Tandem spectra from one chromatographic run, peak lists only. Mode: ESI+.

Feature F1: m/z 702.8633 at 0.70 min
226.951|999
158.964|691
90.976|330

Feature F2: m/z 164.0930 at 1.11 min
164.093|999
146.060|9
140.062|19
136.076|21
136.038|8
108.080|9

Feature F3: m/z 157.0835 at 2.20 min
157.083|999
151.960|37
144.965|51
143.034|16
142.812|13
142.077|43
133.949|27
129.069|30
126.955|44
116.870|13
115.964|34
113.022|45
111.043|21
106.101|12
99.007|14
97.064|14
97.028|30
83.012|13
80.896|13
61.091|11
53.939|12
50.916|12

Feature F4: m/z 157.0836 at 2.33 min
157.083|999
151.959|20
144.965|32
142.077|45
138.033|11
133.973|13
133.949|35
129.069|32
128.062|12
126.954|20
118.137|11
97.064|13
97.028|31
80.002|14
75.973|12
75.968|10
63.942|10
53.939|10

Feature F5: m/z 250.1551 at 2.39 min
250.156|999
205.097|873
160.039|107

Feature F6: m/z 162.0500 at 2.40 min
152.841|91
150.045|341
142.041|117
134.068|109
134.060|331
133.028|999
121.119|87
90.046|177
88.978|84
79.054|101

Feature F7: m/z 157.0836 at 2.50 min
157.083|999
151.960|31
144.966|72
142.078|90
139.075|24
133.949|31
129.070|68
126.954|49
123.965|21
115.963|45
97.028|38
69.920|15
56.056|18
53.939|18

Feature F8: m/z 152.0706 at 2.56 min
152.070|999
134.059|7
124.075|44
124.021|10
110.060|34

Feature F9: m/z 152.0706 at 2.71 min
152.070|999
110.060|31

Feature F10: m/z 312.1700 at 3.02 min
291.927|537
276.085|836
266.102|857
248.090|999
246.065|489
234.076|539
159.080|475
152.016|613
147.950|523
124.839|488
82.897|509

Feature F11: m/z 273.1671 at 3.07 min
273.167|999
231.101|25
227.105|38
227.070|39
213.091|37
203.107|22
202.862|22
157.101|28
140.055|25
106.854|24
93.094|22
89.069|23
80.944|20
78.879|28
73.075|30
60.036|20
50.039|21

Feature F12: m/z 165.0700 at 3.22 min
165.070|999
147.081|30
147.044|11
141.066|13
137.824|8
137.096|30
137.059|33
123.080|27
121.064|9
119.085|14
119.049|13
114.949|9
109.101|10
109.065|24
106.032|8
105.069|9
95.106|8
91.054|14
69.947|9

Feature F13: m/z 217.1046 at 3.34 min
217.103|999
199.110|22
199.075|42
189.090|47
171.116|48
171.080|41
157.065|20
156.138|34
155.069|23
154.118|20
144.080|56
143.085|37
111.850|19
93.097|19
83.011|20
60.050|20

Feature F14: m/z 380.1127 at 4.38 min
362.162|61
337.094|717
307.084|633
293.069|172
292.060|999
263.059|163
262.049|64
249.041|397
248.034|547
222.019|266
219.032|116

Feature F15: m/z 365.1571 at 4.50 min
365.156|999
347.331|17
347.167|101
347.118|32
337.131|17
321.122|198
319.123|15
303.111|36
301.112|28
283.098|15
277.096|198
259.084|31
251.081|119
241.084|14
233.069|190
213.090|23
208.933|16
207.054|90
189.042|15
102.974|16
85.119|15
77.878|14
74.926|14
66.941|14

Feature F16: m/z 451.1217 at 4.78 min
451.121|999
433.205|49
406.128|13
371.166|83
349.184|25
331.172|330
305.157|38
301.222|14

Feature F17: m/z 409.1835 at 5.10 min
409.182|999
391.190|28
391.142|10
373.103|13
371.231|13
365.148|124
354.659|8
345.138|8
321.121|75
303.112|32
277.815|10
277.096|146
259.761|9
259.085|35
253.054|8
251.080|95
233.069|137
228.777|8
213.090|9
207.054|46
205.087|16
177.047|9
163.026|16
125.069|8
111.866|9
110.854|8

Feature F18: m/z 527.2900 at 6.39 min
527.293|999
526.291|291

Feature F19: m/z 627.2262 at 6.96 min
627.226|999
508.280|31
507.276|352
481.262|108

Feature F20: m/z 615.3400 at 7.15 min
615.346|999
614.343|137

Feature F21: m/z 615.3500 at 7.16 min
615.346|999
614.344|135

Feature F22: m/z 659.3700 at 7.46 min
659.372|599
658.369|999

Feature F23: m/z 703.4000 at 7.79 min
703.398|999
697.318|10
580.454|10
361.674|10
352.781|11
301.855|11
295.273|11
253.732|10
217.981|9
139.103|10

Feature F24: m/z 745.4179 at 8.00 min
745.419|999

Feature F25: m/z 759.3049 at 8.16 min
759.300|999
701.398|31
640.356|34
639.354|260
514.870|30
499.765|32
437.233|41
330.989|29
320.916|31
271.705|45
258.285|30
206.254|26
143.965|32
139.068|27
84.073|32
82.090|30
66.994|24
66.005|23
65.048|28
56.993|23

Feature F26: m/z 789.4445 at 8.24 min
789.444|999
605.034|6

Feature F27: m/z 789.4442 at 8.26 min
789.445|999

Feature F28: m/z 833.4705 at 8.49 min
833.470|999

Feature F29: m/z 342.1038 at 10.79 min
324.093|999
308.062|113
303.020|154
286.989|48
285.009|302
284.026|78
282.047|56
268.978|137

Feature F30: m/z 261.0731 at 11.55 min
261.071|999
243.138|47
215.107|25
204.946|17
203.144|25
201.126|28
201.090|19
74.924|18
65.930|17

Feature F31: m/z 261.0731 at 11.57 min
261.071|999
233.096|16
215.105|30
201.089|35
193.082|15
187.110|17
172.908|16
161.095|16
124.020|17
115.867|15
104.891|17
89.926|15
88.901|17
78.958|15
78.941|16

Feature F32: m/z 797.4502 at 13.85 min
797.447|999
632.759|71
600.047|83
324.912|62
293.705|64
291.050|67
243.142|71
235.974|59
126.166|59
106.939|64
106.901|61
72.037|76

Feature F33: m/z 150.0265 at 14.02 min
150.026|999
122.031|113
121.028|21
112.047|5
94.036|6
66.042|5
65.038|5

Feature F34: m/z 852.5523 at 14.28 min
225.148|110
213.148|334
199.133|999
133.084|99
109.100|88
89.059|94

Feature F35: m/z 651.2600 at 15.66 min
338.126|720
337.123|999
336.120|705

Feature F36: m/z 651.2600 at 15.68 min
338.126|639
337.123|999
336.120|686

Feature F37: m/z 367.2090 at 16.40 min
367.207|999
325.826|36
279.890|34
200.008|40
152.042|41
149.114|38
119.874|41
108.868|33
92.898|32
67.962|39

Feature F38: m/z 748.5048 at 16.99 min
742.620|43
683.037|40
661.535|40
623.061|43
557.013|40
538.823|45
532.167|48
505.787|44
439.837|41
414.954|56
400.086|43
185.153|999
133.085|111
89.059|211
87.043|137

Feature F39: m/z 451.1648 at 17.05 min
433.154|67
395.103|155
387.195|83
377.090|424
339.040|108
331.130|999
321.030|144
313.120|104
275.067|225
231.078|86
175.016|320
165.031|330
147.020|89
135.020|54
117.010|135
83.049|132

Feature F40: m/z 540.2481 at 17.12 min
495.194|225
473.698|60
439.128|546
438.823|57
369.182|999
367.959|53
364.180|57
323.738|54
323.186|61
313.120|819
283.109|307
267.820|56
257.058|96
239.009|55
227.047|110
204.231|57
195.041|107
181.026|573
179.046|71
175.155|55
127.016|120
83.049|240
66.054|66
60.012|54

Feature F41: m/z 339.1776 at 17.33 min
339.177|999
312.379|54
210.225|50
186.124|52
162.898|48
137.057|53
126.889|55
83.090|53
72.015|49
63.934|50

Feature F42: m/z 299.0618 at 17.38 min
285.027|999
240.169|466
190.995|471
100.075|772
70.952|442

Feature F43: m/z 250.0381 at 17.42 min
247.012|382
229.002|999
227.040|352
227.022|487
205.097|748
150.913|131
121.916|242
77.078|127

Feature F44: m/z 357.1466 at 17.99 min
357.147|999
274.717|52
265.123|50
250.869|44
242.894|47
204.038|49
168.983|47
152.021|48
92.982|41

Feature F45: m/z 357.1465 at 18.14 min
357.145|999
346.034|54
290.207|247
183.922|58
119.879|61
79.115|55
71.054|57
54.915|52

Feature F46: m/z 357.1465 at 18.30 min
357.146|999
322.021|33
309.874|35
249.758|37
213.090|38
199.146|33
172.828|36
158.144|39
84.006|35
54.004|29

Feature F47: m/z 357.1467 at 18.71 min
357.147|999
184.130|39
144.107|42
130.174|40
50.916|34

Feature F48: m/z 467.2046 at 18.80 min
467.203|246
355.079|728
311.089|705
242.954|519
224.943|56
198.964|999

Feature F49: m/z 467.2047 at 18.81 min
467.202|273
355.079|729
311.090|665
242.954|530
198.964|999

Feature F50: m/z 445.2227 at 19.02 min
390.210|54
382.430|54
378.762|60
370.703|57
355.308|57
338.013|51
334.113|56
330.894|53
304.011|54
301.031|59
235.130|104
220.972|649
213.796|59
202.962|999
200.003|53
144.849|51
123.005|56
94.970|55
81.070|58
59.008|51
53.979|47

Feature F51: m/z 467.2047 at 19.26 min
467.205|259
355.079|799
311.090|702
242.954|571
224.943|43
198.964|999
62.982|44

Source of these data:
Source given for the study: environmental samples
Acquired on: Q Exactive
Preparation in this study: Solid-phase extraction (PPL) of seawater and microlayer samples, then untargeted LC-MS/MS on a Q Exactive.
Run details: setting: seaspray mesocosm; material: sea surface microlayer; extract: solid-phase extraction (PPL)
Project: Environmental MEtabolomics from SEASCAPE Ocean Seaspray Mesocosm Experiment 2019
